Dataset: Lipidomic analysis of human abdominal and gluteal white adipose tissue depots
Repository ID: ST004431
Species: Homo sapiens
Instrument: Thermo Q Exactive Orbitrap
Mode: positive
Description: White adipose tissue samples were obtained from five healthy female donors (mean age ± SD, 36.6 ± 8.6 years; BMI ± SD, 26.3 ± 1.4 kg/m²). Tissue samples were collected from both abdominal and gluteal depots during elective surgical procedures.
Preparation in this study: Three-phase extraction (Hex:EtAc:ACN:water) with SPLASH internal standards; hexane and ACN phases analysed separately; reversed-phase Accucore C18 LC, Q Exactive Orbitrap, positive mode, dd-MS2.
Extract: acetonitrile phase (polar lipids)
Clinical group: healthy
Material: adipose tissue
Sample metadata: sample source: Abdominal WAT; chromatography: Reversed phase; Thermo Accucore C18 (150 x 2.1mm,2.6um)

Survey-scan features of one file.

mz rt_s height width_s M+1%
849.6088 776 1.1e5 16 -
712.6106 776 1.0e5 84 -
822.6369 776 7.0e4 13 -
526.8644 776 6.2e4 22 -
790.5346 778 4.8e5 13 44
716.5608 778 4.5e5 16 70
858.5225 778 1.8e5 11 -
816.5705 778 9.5e4 534 -
875.6251 778 8.8e4 14 -
475.3111 778 5.6e4 30 -
918.6971 781 4.3e5 14 58
312.2537 781 6.6e4 381 -
557.4463 781 5.3e4 19 -
714.5897 784 1.8e5 16 -
720.5540 784 7.8e4 11 -
497.4257 784 6.0e4 41 -
614.5364 787 1.3e5 19 -
572.4349 787 1.2e5 16 -
619.4921 787 1.2e5 38 -
838.8405 787 5.3e4 19 -
475.4160 789 4.0e5 11 35
776.6179 789 2.4e5 21 55
368.8836 789 1.7e5 411 -
419.3529 789 1.6e5 13 -
531.4784 789 1.3e5 11 -
562.5214 789 1.2e5 11 -
356.9103 789 8.7e4 342 -
492.8858 789 6.6e4 46 -
365.1063 792 2.9e5 1247 -
436.8719 792 1.5e5 432 -
772.5453 792 1.4e5 488 -
802.5746 792 1.3e5 11 -
363.2531 792 5.5e4 19 -
831.6972 795 2.0e5 19 52
821.6530 795 8.4e4 13 -
714.4711 795 7.1e4 293 -
374.0640 795 6.3e4 298 -
530.5164 797 8.8e4 11 -
825.6903 797 8.1e4 22 -
277.2168 797 6.5e4 78 -
850.6709 800 8.8e4 24 -
670.5636 800 6.2e4 16 -
876.8033 800 5.4e4 51 -
986.7236 803 3.0e5 14 66
526.3628 803 8.8e4 342 -
426.8429 803 8.3e4 448 -
846.6240 805 2.7e5 19 56
868.6061 805 8.5e4 11 -
593.9456 805 6.2e4 22 -
439.8730 805 5.7e4 25 -
592.5434 805 4.9e4 35 -
290.8672 808 1.0e5 342 -
521.9934 808 7.7e4 92 -
385.8739 808 6.6e4 205 -
561.1114 808 5.7e4 22 -
603.5235 811 4.4e5 14 36
802.6336 811 2.8e5 22 50
596.6108 811 1.9e5 14 -
818.1906 811 1.6e5 16 74
756.6366 811 1.3e5 24 -
358.8548 811 9.3e4 432 -
548.8301 811 5.5e4 16 -
526.8656 811 4.9e4 16 -
638.5737 814 4.7e5 16 46
643.5292 814 4.3e5 16 47
698.5943 814 1.7e5 33 43
504.8612 814 1.1e5 299 -
284.9108 814 6.4e4 35 -
704.5539 814 5.3e4 11 -
623.3058 814 5.2e4 19 -
1108.7754 816 1.7e5 11 -
662.5734 816 1.2e5 11 -
780.5920 819 4.8e5 14 43
577.5201 819 1.4e5 14 -
339.2898 819 1.1e5 358 -
826.6666 819 9.1e4 22 -
762.6551 819 7.7e4 14 -
906.7778 819 6.6e4 19 -
390.3227 819 5.7e4 73 -
795.6396 822 2.0e5 19 -
842.5278 822 1.7e5 14 -
824.6552 822 1.0e5 49 -
910.5151 822 8.7e4 11 -
805.6812 822 6.7e4 11 -
427.8477 822 6.0e4 38 -
571.9327 822 5.9e4 38 -
821.6532 825 2.4e5 24 48
299.0625 825 1.3e5 11 -
551.5043 825 5.9e4 27 -
910.7215 825 5.5e4 13 -
362.2910 825 5.2e4 30 -
591.4976 827 3.3e5 14 37
659.4838 827 8.1e4 226 -
905.7650 827 6.8e4 11 -
628.5529 830 4.3e5 32 42
774.6333 830 3.8e5 46 69
633.5086 830 2.9e5 22 44
505.3912 830 6.2e4 73 -
657.5875 830 5.6e4 16 -
996.3124 833 2.7e5 11 94
475.3110 833 5.3e4 30 -
298.2464 833 5.2e4 19 -
971.6462 835 9.5e4 13 -
360.1513 835 6.5e4 221 -
781.9841 835 6.0e4 111 91
756.5921 838 2.6e5 19 68
748.6228 838 2.4e5 27 48
903.6562 838 2.1e5 19 49
640.3945 838 5.7e4 27 -
946.7230 841 3.0e5 13 -
726.6257 841 1.1e5 73 -
646.6154 843 2.1e5 11 -
668.5977 843 1.7e5 11 -
970.7293 846 4.5e5 13 67
920.7130 846 1.4e5 11 -
492.8857 846 6.0e4 67 -
285.2988 846 4.6e4 14 -
654.5688 849 2.8e5 27 45
659.5236 849 2.0e5 22 -
792.6732 849 1.3e5 16 -
797.6279 849 1.3e5 35 -
816.6493 852 3.1e5 27 50
766.6573 854 1.5e5 30 58
827.7025 857 5.1e5 38 49
706.5999 857 1.5e5 11 -
904.7629 857 1.0e5 38 61
572.8489 857 8.4e4 362 -
370.2959 857 6.1e4 49 -
740.6415 860 1.4e5 25 45
909.7178 860 1.1e5 19 -
791.6356 860 8.7e4 24 -
527.4056 860 6.7e4 100 -
593.9457 860 5.9e4 78 -
372.1672 860 5.1e4 19 -
680.5838 863 4.3e5 13 42
946.7275 863 3.7e5 11 63
685.5393 863 3.1e5 13 -
701.4112 863 2.4e5 16 41
272.9452 863 1.1e5 552 -
774.6017 863 1.1e5 22 50
894.6312 863 8.6e4 16 -
299.2225 863 6.1e4 301 -
409.2727 863 5.6e4 124 -
877.6401 865 3.1e5 22 54
681.4217 865 1.6e5 16 -
945.6269 865 1.4e5 16 52
1013.6146 865 8.3e4 11 -
363.2533 865 6.2e4 130 -
293.1739 865 5.6e4 94 -
592.5430 865 5.4e4 51 -
615.9591 868 6.1e4 121 -
494.8313 873 6.7e4 344 -
453.3993 873 6.7e4 338 -
475.3111 873 5.2e4 32 -
782.5852 876 4.0e5 11 39
787.5426 876 2.9e5 11 -
765.5579 876 2.4e5 13 -
784.6682 876 2.0e5 11 -
724.9685 876 7.6e4 307 -
773.5490 876 6.4e4 368 -
401.2188 876 5.9e4 108 -
389.2555 876 5.3e4 19 -
426.2193 876 4.3e4 13 -
806.6503 879 1.2e5 11 -
255.1962 879 5.6e4 29 -
484.3167 879 4.8e4 24 -
285.3352 879 4.5e4 21 -
878.7027 881 7.5e4 16 -
502.4115 881 5.4e4 24 -
964.7397 884 9.8e4 11 -
474.9417 887 5.4e4 16 -
252.0507 889 5.5e4 43 -
541.4520 889 5.4e4 19 -
726.6256 889 5.1e4 46 -
562.8195 889 4.9e4 29 -
402.3589 889 4.6e4 21 -
1136.8068 892 1.2e5 11 -
359.2057 892 6.7e4 291 -
284.9621 892 4.2e4 21 -
516.3917 895 5.6e4 188 -
362.2909 895 4.9e4 32 -
295.2127 895 4.6e4 40 -
270.3163 895 4.4e4 13 -
371.1022 897 5.7e4 62 -
508.5468 900 1.1e5 11 -
576.5374 900 5.2e4 40 -
356.3896 900 5.0e4 38 -
758.6076 903 1.2e5 19 56
427.2468 903 5.2e4 38 -
453.8629 903 5.1e4 24 -
638.6577 905 4.7e5 16 39
631.5554 905 1.1e5 13 -
640.5893 905 1.0e5 11 -
891.6563 908 1.1e5 19 65
389.2554 908 6.2e4 24 -
415.1069 908 4.6e4 27 -
341.2330 911 5.8e4 396 -
746.5669 911 4.5e4 35 -
782.4864 914 4.8e4 22 -
619.5291 916 2.4e5 13 -
614.5741 916 8.5e4 13 -
521.9935 916 6.3e4 35 -
616.0520 916 5.6e4 48 -
505.3915 916 5.2e4 43 -
974.7537 919 1.3e5 11 -
375.3229 919 5.5e4 24 -
541.4519 919 5.2e4 13 -
648.6309 922 1.3e5 24 -
713.5715 924 1.9e5 13 -
483.3430 924 5.8e4 132 -
878.8184 924 5.1e4 16 -
708.6159 927 2.7e5 13 44
531.4096 927 6.6e4 253 -
356.3897 927 5.1e4 22 -
527.4062 930 5.7e4 24 -
601.5246 930 5.6e4 113 -
687.5555 932 4.0e5 14 51
537.5733 932 1.7e5 14 -
710.6307 932 8.9e4 35 -
307.1909 932 4.6e4 24 -
725.4704 935 7.2e4 183 -
507.8609 935 4.7e4 30 -
483.6481 938 1.2e5 352 90
370.2960 938 6.5e4 206 -
365.2786 938 5.4e4 46 -
509.5059 940 4.6e5 11 35
408.9199 940 7.1e4 553 -
402.3589 940 4.7e4 22 -
787.5401 943 4.6e5 13 45
782.5850 943 4.6e5 13 46
656.5843 943 2.9e5 19 47
661.5399 943 1.8e5 16 -
637.9721 943 5.2e4 16 -
692.6568 946 9.5e4 11 -
475.3112 946 5.7e4 131 -
492.8859 946 4.9e4 40 -
255.1962 946 4.9e4 99 -
648.6313 949 1.4e5 11 -
644.5972 949 1.3e5 13 -
622.6152 949 1.1e5 11 -
670.6138 949 1.1e5 11 -
269.1755 949 4.9e4 75 -
294.2412 949 4.4e4 24 -
905.6699 951 1.1e5 29 61
390.3228 951 6.1e4 129 -
532.8835 951 5.3e4 65 -
255.9788 951 4.9e4 32 -
878.8175 954 5.2e4 46 -
696.6155 957 5.9e4 11 -
270.2151 957 5.8e4 132 -
902.7476 957 5.4e4 13 -
550.4186 957 5.3e4 67 -
427.2466 957 5.2e4 46 -
670.5631 959 5.0e4 21 -
356.2896 959 4.8e4 16 -
907.7051 959 4.5e4 11 -
307.1908 959 4.4e4 19 -
502.4116 962 5.7e4 187 -
362.2911 965 4.9e4 35 -
479.1079 965 4.5e4 21 -
855.8300 965 4.5e4 32 -
340.3947 967 4.7e4 21 -
409.2728 967 4.6e4 67 -
453.8628 967 4.5e4 32 -
829.7185 970 2.3e5 46 51
575.8488 970 5.0e4 19 -
906.8282 970 4.8e4 35 -
328.2574 973 5.0e4 19 -
396.9078 975 5.3e4 182 -
460.9257 975 5.2e4 16 -
575.1268 975 5.1e4 48 -
640.8358 975 4.6e4 32 -
505.3914 981 4.9e4 32 -
551.5050 983 5.9e4 62 -
429.8447 983 5.0e4 48 -
578.0413 986 6.7e4 67 -
684.6154 989 1.8e5 40 49
282.2800 989 5.0e4 32 -
670.5638 989 4.7e4 35 -
736.6470 991 1.8e5 24 50
741.6029 991 1.5e5 27 44
689.5709 991 1.0e5 40 46
481.2855 991 5.3e4 35 -
454.8670 991 5.0e4 21 -
710.6311 994 2.3e5 40 46
563.8231 994 5.5e4 151 -
715.5868 997 1.8e5 30 52
647.5604 997 1.4e5 13 -
400.1825 997 4.4e4 16 -
375.3227 997 4.0e4 11 -
470.3338 1000 4.5e4 24 -
363.2942 1002 5.6e4 83 -
298.2464 1002 5.3e4 168 -
762.6627 1005 8.3e4 30 -
767.6188 1005 6.9e4 13 -
306.2434 1005 6.0e4 204 -
575.8488 1005 4.9e4 24 -
295.2127 1008 5.0e4 62 -
571.9326 1010 5.6e4 27 -
294.2413 1010 5.3e4 128 -
906.8290 1013 5.7e4 22 -
582.8643 1013 4.6e4 30 -
565.6044 1016 2.2e5 13 -
587.5861 1016 9.0e4 11 -
906.7769 1016 5.7e4 27 -
270.3163 1018 5.3e4 30 -
650.6464 1021 1.4e5 13 -
672.6281 1021 1.1e5 11 -
724.6468 1021 6.0e4 38 -
300.2177 1021 5.8e4 96 -
896.7995 1021 5.6e4 24 -
483.3429 1021 5.5e4 107 -
478.1797 1021 4.9e4 16 -
402.3588 1021 4.8e4 35 -
415.1070 1021 4.8e4 16 -
737.5754 1024 2.1e5 11 -
732.6187 1024 1.8e5 13 33
411.1200 1024 8.1e4 837 -
335.2214 1024 5.0e4 54 -
878.7457 1027 7.2e4 236 -
698.6301 1027 6.7e4 40 -
698.5954 1027 5.4e4 128 -
360.1511 1027 5.3e4 38 -
527.4056 1027 5.0e4 22 -
862.7523 1029 5.5e4 121 -
255.9787 1029 5.4e4 24 -
479.1078 1029 5.3e4 38 -
575.1268 1029 5.0e4 38 -
744.6546 1032 8.4e4 11 -
538.5404 1032 8.0e4 86 -
541.4520 1035 5.0e4 78 -
267.1588 1035 4.9e4 80 -
326.2334 1035 4.8e4 29 -
356.3896 1037 5.3e4 105 -
796.7403 1037 5.0e4 48 -
712.6833 1037 4.8e4 11 -
409.2727 1040 5.6e4 45 -
538.3995 1043 4.9e4 27 -
269.1755 1043 4.2e4 24 -
578.0412 1045 7.2e4 74 -
891.7865 1045 6.1e4 88 -
271.1899 1045 5.6e4 158 -
894.7429 1045 5.4e4 19 -
362.2910 1045 4.9e4 40 -
251.1645 1045 4.3e4 11 -
527.4057 1048 5.3e4 29 -
869.7242 1048 5.2e4 19 -
390.3228 1048 5.0e4 43 -
738.6625 1051 2.8e5 27 51
743.6179 1051 2.3e5 29 43
790.6940 1051 2.2e5 32 49
795.6495 1051 1.9e5 35 50
601.4730 1051 4.8e4 32 -
920.7575 1053 5.8e4 27 -
582.8643 1053 5.4e4 40 -
657.5870 1053 4.7e4 40 -
712.6466 1056 2.2e5 24 51
717.6022 1056 1.7e5 24 47
601.5243 1056 6.0e4 64 -
764.6782 1058 3.2e5 29 54
769.6337 1058 2.8e5 27 44
341.2693 1058 5.0e4 27 -
821.6652 1061 1.1e5 24 55
445.6375 1061 6.8e4 16 -
895.7406 1061 6.3e4 35 -
507.8607 1064 6.2e4 166 -
481.2855 1064 4.8e4 24 -
885.6754 1066 1.1e5 11 -
371.8857 1069 4.9e4 69 -
270.3162 1069 4.9e4 43 -
746.5648 1069 4.7e4 27 -
659.4846 1069 4.5e4 29 -
731.6178 1072 6.0e4 32 -
847.6764 1074 6.4e4 19 -
311.1275 1074 5.0e4 40 -
575.1267 1074 4.0e4 13 -
752.6781 1077 1.1e5 37 55
757.6339 1077 9.3e4 37 -
842.7249 1077 6.0e4 21 -
255.1962 1077 5.0e4 112 -
448.3518 1077 4.5e4 29 -
894.7540 1080 6.9e4 16 -
432.3332 1080 5.6e4 238 -
261.0931 1082 6.6e4 257 -
899.7119 1082 5.0e4 13 -
616.0513 1082 4.5e4 24 -
358.1513 1085 7.9e4 842 -
578.3754 1085 7.6e4 195 -
845.8015 1085 5.4e4 53 -
267.1586 1085 4.7e4 16 -
726.6624 1090 8.4e4 40 -
356.9105 1090 4.9e4 21 -
335.2213 1090 4.1e4 19 -
516.3915 1093 5.9e4 40 -
758.6364 1096 5.5e4 24 -
862.7519 1096 5.4e4 53 -
261.0777 1096 5.4e4 32 -
810.7199 1096 4.8e4 32 -
538.3994 1096 4.4e4 37 -
439.1514 1098 1.2e5 912 -
